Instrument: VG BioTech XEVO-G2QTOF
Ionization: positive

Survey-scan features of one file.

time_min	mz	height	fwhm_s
14.68	156.968	2.4e2	6
14.68	133.951	1.3e2	7
14.69	241.881	1.7e2	7
14.69	182.962	1.5e2	10
14.69	156.965	2.7e2	1
14.71	89.942	1.3e2	3
14.71	129.955	1.3e2	2
14.72	161.967	1.9e2	7
14.72	169.967	1.7e2	3
14.72	186.980	1.3e2	3
14.73	130.007	2.3e2	6
14.73	106.990	1.2e2	5
14.74	149.931	1.4e2	4
14.75	142.961	4.2e2	12
14.75	263.867	1.2e2	5
14.76	171.992	1.8e2	5
14.76	183.990	1.2e2	5
14.80	258.888	1.4e2	3
14.81	139.962	3.6e2	19
14.81	156.966	2.4e2	12
14.82	147.930	1.5e2	5
14.84	187.966	1.2e2	3
14.84	117.940	2.4e2	3
14.84	182.966	1.4e2	3
14.85	164.947	1.5e2	5
14.86	146.937	2.6e2	3
14.86	136.953	2.3e2	8
14.86	145.959	1.7e2	6
14.86	241.883	1.3e2	4
14.87	142.957	2.1e2	2
14.87	186.979	1.8e2	1
14.87	136.956	1.4e2	3
14.87	89.938	1.2e2	3
14.87	146.932	1.2e2	4
14.88	184.985	3.0e2	8
14.89	182.987	3.7e2	5
14.89	153.127	1.7e2	4
14.89	154.992	1.9e2	1
14.89	157.999	1.7e2	6
14.94	171.996	1.2e2	3
14.94	182.961	2.4e2	5
14.95	171.993	2.3e2	2
14.95	280.868	1.4e2	4
14.96	184.983	2.8e2	6
14.97	96.964	1.6e2	5
14.98	145.927	3.5e2	2
14.98	186.977	1.7e2	2
